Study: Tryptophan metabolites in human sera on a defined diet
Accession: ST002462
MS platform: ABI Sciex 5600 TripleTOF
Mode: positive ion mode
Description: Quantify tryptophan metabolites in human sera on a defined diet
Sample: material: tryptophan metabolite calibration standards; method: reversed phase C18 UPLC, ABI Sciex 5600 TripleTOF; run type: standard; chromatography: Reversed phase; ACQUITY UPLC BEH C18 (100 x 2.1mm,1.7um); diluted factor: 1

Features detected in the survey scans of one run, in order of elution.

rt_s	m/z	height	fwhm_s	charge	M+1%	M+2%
453	96.670	1.0e2	57	-	-	-
453	185.945	9.8e1	62	-	-	-
453	156.081	9.5e1	46	-	-	-
453	123.110	8.4e1	30	-	-	-
453	122.072	8.0e1	21	-	-	-
453	259.920	7.8e1	25	-	-	-
453	83.056	7.5e1	74	-	-	-
453	132.116	7.2e1	18	-	-	-
453	166.107	6.2e1	21	-	-	-
455	140.083	2.2e2	28	-	-	-
455	111.972	2.1e2	44	-	-	-
455	275.924	2.1e2	18	-	-	-
455	258.918	2.0e2	14	-	-	-
455	140.108	1.9e2	34	-	-	-
455	203.075	1.9e2	25	-	-	-
455	341.137	1.7e2	14	-	-	-
455	217.886	1.6e2	30	-	-	-
455	383.344	1.6e2	16	-	-	-
455	270.312	1.4e2	25	-	-	-
455	184.908	1.3e2	30	-	-	-
455	144.117	1.3e2	16	-	-	-
455	276.938	1.3e2	12	-	-	-
455	279.195	1.2e2	41	-	-	-
455	165.108	1.2e2	11	-	-	-
455	178.143	1.1e2	18	-	-	-
455	219.923	9.6e1	41	-	-	-
455	235.128	9.5e1	32	-	-	-
455	83.947	9.1e1	34	-	-	-
455	215.918	9.0e1	18	-	-	-
455	163.094	8.5e1	9	-	-	-
455	235.233	7.7e1	14	-	-	-
455	125.119	7.0e1	9	-	-	-
455	195.095	6.5e1	25	-	-	-
455	180.083	6.3e1	9	-	-	-
455	137.111	6.0e1	16	-	-	-
458	303.920	2.2e2	18	-	-	-
458	371.365	2.2e2	16	-	-	-
458	215.149	2.0e2	18	-	-	-
458	153.071	1.8e2	21	-	-	-
458	241.134	1.8e2	28	-	-	-
458	194.141	1.8e2	23	-	-	-
458	253.210	1.7e2	14	-	-	-
458	187.080	1.6e2	25	-	-	-
458	133.943	1.5e2	23	-	-	-
458	372.150	1.4e2	23	-	-	-
458	245.885	1.4e2	11	-	-	-
458	278.944	1.3e2	11	-	-	-
458	218.051	1.3e2	28	-	-	-
458	355.154	1.3e2	16	-	-	-
458	168.123	1.2e2	14	-	-	-
458	131.999	1.2e2	16	-	-	-
458	158.170	1.2e2	18	-	-	-
458	224.098	1.2e2	16	-	-	-
458	239.266	1.2e2	16	-	-	-
458	109.075	1.2e2	9	-	-	-
458	144.997	1.2e2	39	-	-	-
458	183.948	1.1e2	21	-	-	-
458	145.065	1.0e2	18	-	-	-
458	108.971	1.0e2	14	-	-	-
458	179.088	1.0e2	18	-	-	-
458	229.242	9.4e1	23	-	-	-
458	109.111	9.4e1	18	-	-	-
458	88.120	9.3e1	18	-	-	-
458	182.103	9.2e1	14	-	-	-
458	101.069	8.7e1	28	-	-	-
458	286.953	8.4e1	11	-	-	-
458	195.973	7.0e1	37	-	-	-
458	156.058	6.9e1	25	-	-	-
458	86.103	6.6e1	28	-	-	-
458	192.968	6.5e1	14	-	-	-
458	115.098	6.3e1	32	-	-	-
458	102.022	5.6e1	32	-	-	-
460	205.110	1.9e2	25	-	-	-
460	127.053	1.2e2	30	-	-	-
460	169.104	1.1e2	16	-	-	-
460	130.098	8.9e1	25	-	-	-
460	195.143	8.7e1	18	-	-	-
460	121.040	7.8e1	23	-	-	-
460	143.950	7.2e1	32	-	-	-
462	193.144	2.2e2	30	-	-	-
462	167.098	1.7e2	21	-	-	-
462	116.979	1.5e2	25	-	-	-
462	277.176	1.4e2	28	-	-	-
462	179.125	1.4e2	21	-	-	-
462	163.127	1.4e2	11	-	-	-
462	141.996	1.4e2	30	-	-	-
462	158.100	1.3e2	21	-	-	-
462	233.128	1.3e2	14	-	-	-
462	223.123	1.3e2	16	-	-	-
462	127.972	1.3e2	32	-	-	-
462	188.077	1.2e2	21	-	-	-
462	182.982	1.1e2	25	-	-	-
462	98.069	1.0e2	18	-	-	-
462	144.010	1.0e2	14	-	-	-
462	124.052	9.9e1	28	-	-	-
462	185.006	9.5e1	34	-	-	-
462	121.076	8.8e1	34	-	-	-
462	123.128	7.7e1	60	-	-	-
462	177.075	7.2e1	23	-	-	-
465	183.098	1.7e2	18	-	-	-
469	155.064	8.2e1	25	-	-	-
472	227.166	1.5e2	9	-	-	-
472	139.090	1.5e2	14	-	-	-
472	126.067	1.4e2	12	-	-	-
472	170.114	1.3e2	25	-	-	-
472	276.946	1.2e2	14	-	-	-
472	209.961	9.5e1	11	-	-	-
472	81.076	9.1e1	34	-	-	-
472	87.050	7.2e1	16	-	-	-
472	147.967	6.6e1	16	-	-	-
474	165.083	6.0e1	14	-	-	-
476	101.949	1.9e2	11	-	-	-
476	353.363	1.6e2	14	-	-	-
476	143.095	1.3e2	18	-	-	-
476	251.214	1.1e2	11	-	-	-
476	181.103	1.1e2	16	-	-	-
476	226.135	1.0e2	18	-	-	-
476	148.110	6.7e1	28	-	-	-
476	154.104	5.5e1	14	-	-	-
478	300.181	2.2e2	11	-	-	-
478	97.962	1.7e2	7	-	-	-
478	107.961	1.4e2	11	-	-	-
478	229.168	1.3e2	7	-	-	-
478	301.182	1.2e2	18	-	-	-
478	111.055	8.9e1	34	-	-	-
478	132.018	8.4e1	14	-	-	-
478	85.002	8.3e1	44	-	-	-
478	214.920	7.2e1	9	-	-	-
478	163.091	6.9e1	11	-	-	-
478	172.115	6.4e1	23	-	-	-
478	168.083	6.2e1	25	-	-	-
478	143.006	5.4e1	23	-	-	-
478	77.946	4.7e1	14	-	-	-
478	150.096	4.7e1	18	-	-	-
478	145.051	4.6e1	21	-	-	-
481	165.108	1.1e2	21	-	-	-
483	69.939	3.4e1	25	-	-	-
485	209.140	1.2e2	11	-	-	-
485	233.105	1.2e2	23	-	-	-
485	149.076	8.2e1	16	-	-	-
488	186.007	6.5e1	16	-	-	-
488	107.059	4.5e1	11	-	-	-
490	56.945	3.2e1	9	-	-	-
495	235.197	2.1e2	55	-	-	-
495	234.119	2.1e2	7	-	-	-
495	221.180	1.7e2	16	-	-	-
495	199.120	1.5e2	12	-	-	-
495	151.127	1.2e2	41	-	-	-
495	268.137	1.2e2	12	-	-	-
495	113.070	9.5e1	39	-	-	-
495	189.148	9.3e1	25	-	-	-
495	132.975	8.6e1	34	-	-	-
495	239.157	7.9e1	7	-	-	-
495	124.051	7.2e1	67	-	-	-
495	158.481	5.9e1	18	-	-	-
495	135.132	4.9e1	21	-	-	-
497	140.001	2.0e2	11	-	-	-
497	218.891	1.3e2	11	-	-	-
497	139.977	1.0e2	23	-	-	-
497	218.134	9.4e1	11	-	-	-
497	137.078	8.3e1	39	-	-	-
497	144.974	5.9e1	16	-	-	-
497	192.970	5.1e1	18	-	-	-
497	85.035	3.1e1	34	-	-	-
499	203.076	2.2e2	21	-	-	-
499	217.884	2.1e2	16	-	-	-
499	183.122	1.9e2	14	-	-	-
499	293.890	1.9e2	23	-	-	-
499	91.062	1.8e2	48	-	-	-
499	279.194	1.7e2	21	-	-	-
499	157.100	1.7e2	41	-	-	-
499	167.124	1.7e2	32	-	-	-
499	153.073	1.6e2	16	-	-	-
499	241.134	1.6e2	37	-	-	-
499	141.997	1.6e2	37	-	-	-
499	108.971	1.5e2	11	-	-	-
499	237.137	1.5e2	14	-	-	-
499	225.286	1.5e2	14	-	-	-
499	128.081	1.5e2	21	-	-	-
499	215.150	1.4e2	69	-	-	-
499	144.080	1.4e2	32	-	-	-
499	251.155	1.4e2	18	-	-	-
499	215.917	1.3e2	14	-	-	-
499	144.116	1.3e2	53	-	-	-
499	140.975	1.3e2	25	-	-	-
499	135.940	1.3e2	37	-	-	-
499	179.126	1.3e2	90	-	-	-
499	175.058	1.3e2	18	-	-	-
499	212.905	1.2e2	46	-	-	-
499	253.941	1.2e2	21	-	-	-
499	223.122	1.2e2	7	-	-	-
499	102.100	1.2e2	46	-	-	-
499	143.048	1.2e2	34	-	-	-
499	127.090	1.2e2	18	-	-	-
499	160.978	1.2e2	32	-	-	-
499	182.981	1.2e2	14	-	-	-
499	223.933	1.1e2	55	-	-	-
499	99.053	1.1e2	101	-	-	-
499	384.349	1.1e2	23	-	-	-
499	148.995	1.1e2	18	-	-	-
499	235.159	1.1e2	18	-	-	-
499	105.964	1.1e2	32	-	-	-
499	223.156	1.1e2	32	-	-	-
499	121.040	1.0e2	30	-	-	-
499	131.943	1.0e2	28	-	-	-
499	185.942	1.0e2	18	-	-	-
499	176.994	1.0e2	44	-	-	-
499	138.142	1.0e2	18	-	-	-
499	110.019	8.9e1	39	-	-	-
499	230.131	8.7e1	23	-	-	-
499	143.950	8.5e1	14	-	-	-
499	193.105	7.9e1	46	-	-	-
499	253.986	6.0e1	9	-	-	-
501	57.938	7.7e1	41	-	-	-
501	173.998	7.1e1	11	-	-	-
501	138.071	6.8e1	18	-	-	-
504	305.195	1.6e2	16	-	-	-
504	163.130	1.1e2	25	-	-	-
504	270.312	1.1e2	51	-	-	-
504	139.089	9.6e1	28	-	-	-
504	121.077	9.2e1	14	-	-	-
504	145.064	8.4e1	14	-	-	-
506	206.048	7.9e1	18	-	-	-
506	104.965	7.7e1	51	-	-	-
506	247.920	7.6e1	37	-	-	-
506	143.122	7.2e1	28	-	-	-
506	186.241	7.1e1	67	-	-	-
506	185.114	6.8e1	21	-	-	-
506	96.669	6.0e1	12	-	-	-
508	70.997	2.2e2	23	-	-	-
508	105.079	4.9e1	12	-	-	-
511	61.012	1.5e2	46	-	-	-
511	309.267	1.4e2	23	-	-	-
511	181.107	1.1e2	37	-	-	-
511	113.117	8.6e1	55	-	-	-
511	153.143	6.4e1	67	-	-	-
511	351.351	5.9e1	23	-	-	-
511	132.115	5.5e1	67	-	-	-
511	170.116	5.2e1	25	-	-	-
511	196.122	4.6e1	18	-	-	-
513	131.981	2.2e2	9	-	-	-
513	195.142	2.2e2	23	-	-	-
513	185.135	2.2e2	55	-	-	-
513	115.951	1.9e2	37	-	-	-
513	132.078	1.8e2	37	-	-	-
513	153.107	1.8e2	21	-	-	-
513	311.183	1.8e2	16	-	-	-
513	215.997	1.8e2	18	-	-	-
513	253.209	1.6e2	23	-	-	-
513	223.093	1.6e2	21	-	-	-
513	196.934	1.5e2	16	-	-	-
513	158.096	1.3e2	14	-	-	-
513	104.079	1.2e2	18	-	-	-
513	155.988	1.1e2	34	-	-	-
513	207.160	1.0e2	21	-	-	-
513	154.101	1.0e2	25	-	-	-
513	123.111	9.8e1	16	-	-	-
513	147.059	9.8e1	30	-	-	-
513	100.121	9.3e1	21	-	-	-
513	161.115	9.2e1	30	-	-	-
513	229.168	9.1e1	30	-	-	-
513	95.058	8.6e1	23	-	-	-
513	122.092	7.6e1	18	-	-	-
513	223.195	7.2e1	14	-	-	-
513	96.053	7.1e1	41	-	-	-
513	97.073	6.8e1	23	-	-	-
513	169.140	5.8e1	28	-	-	-
513	99.089	5.6e1	23	-	-	-
513	185.211	5.5e1	14	-	-	-
513	138.068	5.2e1	18	-	-	-
513	79.060	4.3e1	25	-	-	-
515	167.936	1.9e2	18	-	-	-
515	101.949	1.5e2	32	-	-	-
515	135.959	1.5e2	30	-	-	-
515	155.098	1.4e2	32	-	-	-
515	94.073	1.2e2	21	-	-	-
515	85.002	1.1e2	41	-	-	-
515	277.140	1.1e2	21	-	-	-
515	201.102	8.4e1	18	-	-	-
515	141.106	8.0e1	67	-	-	-
515	102.022	6.5e1	53	-	-	-
515	146.947	6.3e1	32	-	-	-
515	239.266	6.3e1	37	-	-	-
515	181.142	5.2e1	34	-	-	-
515	116.082	4.9e1	39	-	-	-
515	87.932	4.4e1	48	-	-	-
520	193.144	1.7e2	23	-	-	-
520	135.058	1.1e2	30	-	-	-
520	129.081	1.1e2	48	-	-	-
520	119.098	1.0e2	41	-	-	-
520	100.084	1.0e2	25	-	-	-
520	118.948	9.9e1	60	-	-	-
520	98.069	7.5e1	41	-	-	-
520	82.020	7.4e1	37	-	-	-
520	145.051	7.1e1	32	-	-	-
520	112.086	7.1e1	25	-	-	-
520	127.088	6.7e1	25	-	-	-
520	118.976	5.6e1	23	-	-	-
520	70.070	5.5e1	11	-	-	-
520	95.980	5.2e1	46	-	-	-
522	133.943	1.7e2	23	-	-	-
522	100.941	1.6e2	41	-	-	-
522	127.052	1.5e2	32	-	-	-
522	181.952	1.4e2	16	-	-	-
522	268.137	1.3e2	25	-	-	-
522	158.171	1.2e2	39	-	-	-
522	165.082	1.2e2	37	-	-	-
522	116.938	1.0e2	37	-	-	-
522	253.173	1.0e2	25	-	-	-
522	295.187	9.0e1	23	-	-	-
522	163.958	8.0e1	39	-	-	-
522	200.099	5.5e1	21	-	-	-
522	125.119	5.3e1	18	-	-	-
524	56.015	7.6e1	103	-	-	-
524	169.104	7.3e1	18	-	-	-
527	180.134	7.0e1	21	-	-	-
527	230.131	5.9e1	21	-	-	-
529	131.131	1.6e2	51	-	-	-
529	215.116	7.6e1	21	-	-	-
529	193.940	6.9e1	34	-	-	-
531	218.954	2.1e2	14	-	-	-
531	176.989	2.1e2	16	-	-	-
531	154.983	1.5e2	30	-	-	-
531	178.141	1.5e2	30	-	-	-
531	260.917	1.5e2	16	-	-	-
531	235.124	1.3e2	23	-	-	-
531	200.095	1.2e2	25	-	-	-
531	111.055	1.2e2	14	-	-	-
531	139.056	1.2e2	14	-	-	-
531	132.017	1.1e2	37	-	-	-
531	72.087	1.1e2	16	-	-	-
531	123.129	1.1e2	14	-	-	-
531	143.005	9.3e1	16	-	-	-
531	185.006	8.9e1	51	-	-	-
531	111.127	8.7e1	44	-	-	-
531	133.040	8.1e1	16	-	-	-
531	128.092	7.4e1	14	-	-	-
531	257.278	6.4e1	14	-	-	-
531	141.084	5.9e1	21	-	-	-
536	259.921	6.9e1	23	-	-	-
536	175.058	5.0e1	18	-	-	-
536	133.114	4.6e1	21	-	-	-
536	163.058	4.1e1	14	-	-	-
538	218.047	1.0e2	16	-	-	-
538	184.905	1.0e2	9	-	-	-
538	187.077	8.0e1	14	-	-	-
538	116.986	6.3e1	16	-	-	-
538	226.987	5.8e1	16	-	-	-
538	143.097	5.7e1	23	-	-	-
538	197.934	5.0e1	16	-	-	-
541	261.164	7.8e1	14	-	-	-
541	80.948	5.2e1	34	-	-	-
541	170.117	3.8e1	16	-	-	-
543	217.885	1.1e2	48	-	-	-
543	144.975	1.1e2	30	-	-	-
543	172.116	6.1e1	34	-	-	-
545	87.946	1.0e2	21	-	-	-
545	293.891	6.8e1	16	-	-	-
545	114.066	5.5e1	18	-	-	-
545	260.921	4.1e1	11	-	-	-
547	200.187	2.0e2	9	-	-	-
547	126.068	1.5e2	16	-	-	-
547	237.139	1.3e2	11	-	-	-
547	86.104	1.2e2	14	-	-	-
547	180.083	1.2e2	14	-	-	-
547	154.103	1.0e2	9	-	-	-
547	109.086	9.8e1	11	-	-	-
547	132.000	9.6e1	7	-	-	-
547	237.174	8.9e1	28	-	-	-
547	77.947	6.4e1	30	-	-	-
547	215.995	3.6e1	16	-	-	-
550	138.998	1.1e2	18	-	-	-
550	53.943	6.6e1	34	-	-	-
550	104.968	5.8e1	16	-	-	-
550	52.008	3.6e1	16	-	-	-
552	102.962	1.7e2	18	-	-	-
552	120.095	1.5e2	16	-	-	-
552	149.074	1.4e2	16	-	-	-
552	145.051	1.3e2	12	-	-	-
552	181.106	1.3e2	25	-	-	-
552	135.939	1.3e2	9	-	-	-
552	167.087	1.2e2	11	-	-	-
552	271.298	1.1e2	28	-	-	-
552	139.974	1.1e2	21	-	-	-
552	241.132	1.0e2	14	-	-	-
552	185.946	9.9e1	14	-	-	-
552	129.967	9.6e1	30	-	-	-
552	184.908	8.2e1	16	-	-	-
552	76.939	7.8e1	12	-	-	-
552	258.132	7.8e1	18	-	-	-
552	115.062	6.5e1	9	-	-	-
552	131.943	6.5e1	18	-	-	-
552	71.995	6.1e1	18	-	-	-
552	182.101	6.0e1	9	-	-	-
552	123.129	5.4e1	18	-	-	-
552	230.920	4.9e1	14	-	-	-
559	185.112	6.7e1	18	-	-	-
559	102.021	4.9e1	62	-	-	-
561	252.132	1.9e2	32	-	-	-
561	137.077	1.2e2	23	-	-	-
